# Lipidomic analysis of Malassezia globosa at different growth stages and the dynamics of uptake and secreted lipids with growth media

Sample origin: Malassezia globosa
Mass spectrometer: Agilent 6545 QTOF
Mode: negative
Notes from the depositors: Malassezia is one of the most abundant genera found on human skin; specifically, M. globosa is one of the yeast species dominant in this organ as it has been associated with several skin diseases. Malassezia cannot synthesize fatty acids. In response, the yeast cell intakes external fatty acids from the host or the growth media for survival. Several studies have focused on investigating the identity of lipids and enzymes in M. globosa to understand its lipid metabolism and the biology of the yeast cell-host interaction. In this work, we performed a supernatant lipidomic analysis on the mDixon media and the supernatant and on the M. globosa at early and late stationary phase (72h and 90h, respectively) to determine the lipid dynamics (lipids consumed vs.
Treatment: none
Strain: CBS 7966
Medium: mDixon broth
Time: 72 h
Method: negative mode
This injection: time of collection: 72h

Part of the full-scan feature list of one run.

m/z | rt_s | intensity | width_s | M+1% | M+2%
567.380 | 1569 | 1.1e3 | 7 | - | -
203.001 | 1570 | 1.0e3 | 6 | - | -
416.321 | 1570 | 1.0e3 | 5 | - | -
132.867 | 1571 | 1.5e3 | 15 | - | -
294.180 | 1572 | 1.1e3 | 4 | - | -
284.268 | 1573 | 1.2e3 | 6 | - | -
117.000 | 1573 | 1.4e3 | 3 | - | -
157.015 | 1575 | 1.1e3 | 5 | - | -
113.006 | 1575 | 1.3e3 | 5 | - | -
415.312 | 1576 | 1.7e3 | 21 | - | -
233.009 | 1576 | 1.3e3 | 8 | - | -
316.948 | 1579 | 1.9e3 | 10 | - | -
510.320 | 1579 | 1.1e3 | 7 | - | -
129.004 | 1579 | 9.1e2 | 4 | - | -
458.318 | 1579 | 9.4e2 | 6 | - | -
131.052 | 1579 | 9.0e2 | 9 | - | -
224.030 | 1579 | 1.0e3 | 4 | - | -
112.007 | 1580 | 8.9e2 | 1 | - | -
203.001 | 1580 | 9.5e2 | 5 | - | -
166.042 | 1581 | 1.2e3 | 4 | - | -
107.013 | 1582 | 1.2e3 | 3 | - | -
128.001 | 1582 | 1.3e3 | 1 | - | -
747.618 | 1583 | 1.1e3 | 3 | 29 | -
271.988 | 1584 | 8.8e2 | 7 | - | -
217.055 | 1585 | 1.1e3 | 11 | - | -
104.954 | 1585 | 9.7e2 | 4 | - | -
357.986 | 1585 | 1.0e3 | 2 | - | -
1647.985 | 1585 | 9.9e2 | 13 | - | -
311.297 | 1585 | 9.8e2 | 4 | - | -
276.061 | 1585 | 8.8e2 | 3 | - | -
315.077 | 1586 | 1.0e3 | 10 | - | -
358.983 | 1586 | 1.0e3 | 5 | - | -
314.080 | 1586 | 1.8e3 | 3 | - | -
276.058 | 1587 | 8.9e2 | 4 | - | -
415.308 | 1587 | 1.5e3 | 3 | - | -
730.621 | 1588 | 1.6e3 | 11 | - | -
104.021 | 1588 | 2.0e3 | 4 | - | -
113.001 | 1588 | 1.2e3 | 8 | - | -
170.833 | 1589 | 1.0e3 | 5 | - | -
339.328 | 1589 | 9.6e2 | 2 | - | -
154.974 | 1589 | 8.9e2 | 7 | - | -
169.834 | 1590 | 1.4e3 | 1 | - | -
452.923 | 1590 | 1.4e3 | 3 | - | -
297.244 | 1590 | 9.1e2 | 5 | - | -
114.005 | 1591 | 1.2e3 | 1 | - | -
416.323 | 1591 | 9.2e2 | 5 | - | -
415.308 | 1591 | 1.5e3 | 3 | - | -
104.001 | 1592 | 1.6e3 | 3 | - | -
1036.994 | 1593 | 1.2e3 | 1 | - | -
358.981 | 1593 | 9.6e2 | 5 | - | -
220.053 | 1594 | 1.0e3 | 4 | - | -
982.989 | 1594 | 1.6e3 | 4 | - | -
747.617 | 1594 | 1.1e3 | 1 | - | -
172.065 | 1594 | 1.0e3 | 3 | - | -
515.324 | 1595 | 9.2e2 | 6 | - | -
142.925 | 1595 | 9.0e2 | 3 | - | -
241.146 | 1595 | 1.0e3 | 3 | - | -
129.021 | 1596 | 1.4e3 | 2 | - | -
172.830 | 1596 | 1.1e3 | 2 | - | -
224.029 | 1597 | 1.2e3 | 13 | - | -
358.983 | 1598 | 1.1e3 | 3 | - | -
225.026 | 1598 | 9.0e2 | 10 | - | -
1036.996 | 1598 | 8.9e2 | 3 | - | -
384.936 | 1599 | 1.5e3 | 12 | - | -
119.051 | 1599 | 1.1e3 | 3 | - | -
294.181 | 1599 | 9.4e2 | 6 | - | -
147.009 | 1599 | 9.9e2 | 12 | - | -
240.061 | 1600 | 1.5e3 | 14 | - | -
393.175 | 1601 | 1.0e3 | 3 | - | -
104.021 | 1602 | 1.4e3 | 9 | - | -
242.177 | 1602 | 1.3e3 | 5 | - | -
281.250 | 1602 | 9.5e2 | 4 | - | -
416.311 | 1602 | 9.4e2 | 4 | - | -
419.320 | 1603 | 9.1e2 | 4 | - | -
429.269 | 1605 | 1.5e3 | 8 | - | -
509.317 | 1606 | 2.0e3 | 29 | - | -
129.002 | 1606 | 1.1e3 | 4 | - | -
762.603 | 1606 | 1.2e3 | 15 | - | -
218.994 | 1606 | 1.0e3 | 6 | - | -
457.300 | 1607 | 1.8e3 | 19 | - | -
489.323 | 1607 | 1.2e3 | 4 | - | -
462.331 | 1607 | 9.0e2 | 7 | - | -
454.292 | 1607 | 1.3e3 | 25 | 43 | -
156.014 | 1607 | 9.1e2 | 3 | - | -
129.976 | 1608 | 1.0e3 | 2 | - | -
139.007 | 1608 | 1.9e3 | 3 | - | -
413.309 | 1608 | 1.4e3 | 5 | - | -
304.051 | 1608 | 8.9e2 | 1 | - | -
474.315 | 1609 | 1.9e3 | 26 | 50 | -
232.013 | 1609 | 1.0e3 | 1 | - | -
168.836 | 1609 | 1.1e3 | 9 | - | -
448.317 | 1609 | 1.0e3 | 3 | - | -
444.321 | 1609 | 1.2e3 | 7 | - | -
399.312 | 1610 | 1.3e3 | 10 | - | -
657.394 | 1610 | 1.3e3 | 7 | 63 | -
500.365 | 1610 | 1.2e3 | 6 | - | -
501.362 | 1610 | 1.9e3 | 6 | 38 | -
446.320 | 1610 | 1.8e3 | 11 | - | -
415.322 | 1611 | 1.8e3 | 2 | - | -
265.149 | 1611 | 1.1e3 | 5 | - | -
128.998 | 1611 | 1.5e3 | 7 | - | -
132.868 | 1612 | 2.0e3 | 3 | - | -
520.910 | 1612 | 1.4e3 | 6 | - | -
294.183 | 1612 | 1.0e3 | 8 | - | -
414.311 | 1612 | 1.1e3 | 10 | - | -
471.334 | 1612 | 1.2e3 | 6 | - | -
472.316 | 1613 | 1.6e3 | 29 | - | -
381.233 | 1613 | 1.2e3 | 6 | - | -
444.354 | 1613 | 9.2e2 | 16 | - | -
1176.783 | 1613 | 8.7e2 | 12 | - | -
175.874 | 1614 | 1.3e3 | 3 | - | -
115.002 | 1614 | 1.3e3 | 2 | - | -
558.326 | 1614 | 9.5e2 | 4 | - | -
136.892 | 1614 | 8.9e2 | 4 | - | -
415.324 | 1615 | 1.5e3 | 3 | - | -
340.204 | 1615 | 9.8e2 | 10 | - | -
443.320 | 1616 | 9.4e2 | 12 | - | -
754.627 | 1616 | 9.7e2 | 15 | - | -
503.322 | 1616 | 1.1e3 | 11 | - | -
133.923 | 1617 | 1.4e3 | 5 | - | -
826.630 | 1617 | 1.4e3 | 4 | 40 | -
769.622 | 1617 | 1.7e3 | 11 | - | -
543.318 | 1617 | 1.0e3 | 10 | - | -
139.007 | 1618 | 1.7e3 | 10 | - | -
416.324 | 1618 | 1.6e3 | 22 | - | -
337.207 | 1618 | 1.6e3 | 16 | - | -
573.310 | 1618 | 1.1e3 | 5 | - | -
533.311 | 1618 | 1.1e3 | 3 | - | -
501.308 | 1618 | 1.6e3 | 9 | - | -
518.321 | 1618 | 9.4e2 | 16 | - | -
500.310 | 1619 | 1.6e3 | 6 | - | -
824.632 | 1619 | 1.2e3 | 9 | - | -
491.321 | 1619 | 8.9e2 | 7 | - | -
757.629 | 1619 | 9.5e2 | 10 | - | -
559.314 | 1619 | 1.1e3 | 10 | - | -
770.624 | 1619 | 1.1e3 | 10 | - | -
825.630 | 1620 | 1.8e3 | 12 | - | -
186.956 | 1620 | 9.6e2 | 12 | - | -
472.385 | 1620 | 8.9e2 | 7 | - | -
500.364 | 1620 | 8.8e2 | 5 | - | -
118.997 | 1621 | 1.5e3 | 4 | - | -
529.323 | 1622 | 1.1e3 | 16 | - | -
179.035 | 1622 | 8.8e2 | 8 | - | -
503.321 | 1622 | 1.4e3 | 16 | - | -
430.307 | 1622 | 1.0e3 | 14 | - | -
265.148 | 1622 | 1.3e3 | 8 | - | -
517.322 | 1623 | 1.8e3 | 16 | - | -
158.975 | 1623 | 1.6e3 | 5 | - | -
415.309 | 1623 | 1.3e3 | 2 | - | -
558.332 | 1623 | 1.3e3 | 13 | - | -
419.323 | 1624 | 9.4e2 | 7 | - | -
506.320 | 1624 | 9.0e2 | 17 | - | -
557.370 | 1624 | 1.8e3 | 14 | - | -
428.307 | 1624 | 1.5e3 | 15 | - | -
501.324 | 1624 | 1.1e3 | 8 | - | -
477.323 | 1624 | 9.5e2 | 11 | - | -
163.004 | 1624 | 9.5e2 | 9 | - | -
218.031 | 1624 | 8.9e2 | 2 | - | -
418.326 | 1625 | 1.5e3 | 14 | - | -
335.013 | 1625 | 1.0e3 | 16 | - | -
116.921 | 1625 | 1.6e3 | 2 | - | -
561.331 | 1625 | 9.3e2 | 7 | - | -
513.329 | 1625 | 1.6e3 | 13 | - | -
533.318 | 1625 | 1.3e3 | 13 | - | -
533.326 | 1626 | 1.2e3 | 4 | - | -
556.373 | 1627 | 1.0e3 | 17 | - | -
501.308 | 1627 | 9.4e2 | 9 | - | -
142.924 | 1627 | 1.5e3 | 8 | - | -
504.321 | 1627 | 1.6e3 | 8 | - | -
500.327 | 1627 | 1.0e3 | 3 | - | -
435.312 | 1628 | 1.1e3 | 8 | - | -
248.025 | 1628 | 9.0e2 | 12 | - | -
491.323 | 1628 | 1.4e3 | 14 | - | -
135.005 | 1629 | 1.8e3 | 3 | - | -
218.928 | 1629 | 1.8e3 | 17 | - | -
502.323 | 1629 | 1.1e3 | 2 | - | -
415.313 | 1629 | 1.1e3 | 3 | - | -
559.328 | 1630 | 1.7e3 | 8 | - | -
129.002 | 1630 | 1.0e3 | 10 | - | -
475.308 | 1630 | 1.6e3 | 3 | - | -
104.021 | 1631 | 9.0e2 | 12 | - | -
147.064 | 1631 | 8.9e2 | 5 | - | -
247.061 | 1631 | 1.0e3 | 17 | - | -
532.320 | 1632 | 1.7e3 | 24 | - | -
492.323 | 1632 | 1.1e3 | 4 | - | -
105.017 | 1632 | 1.6e3 | 3 | - | -
113.003 | 1632 | 1.5e3 | 13 | - | -
533.317 | 1633 | 1.1e3 | 7 | - | -
173.009 | 1633 | 8.9e2 | 9 | - | -
232.013 | 1634 | 1.5e3 | 17 | - | -
102.005 | 1635 | 1.5e3 | 2 | - | -
176.005 | 1635 | 1.1e3 | 7 | - | -
223.021 | 1635 | 1.1e3 | 2 | - | -
478.322 | 1635 | 9.2e2 | 16 | - | -
202.999 | 1636 | 1.1e3 | 4 | - | -
157.015 | 1636 | 1.9e3 | 5 | - | -
191.016 | 1636 | 1.4e3 | 23 | - | -
231.013 | 1636 | 8.9e2 | 4 | - | -
218.012 | 1636 | 9.7e2 | 3 | - | -
177.000 | 1637 | 1.4e3 | 4 | - | -
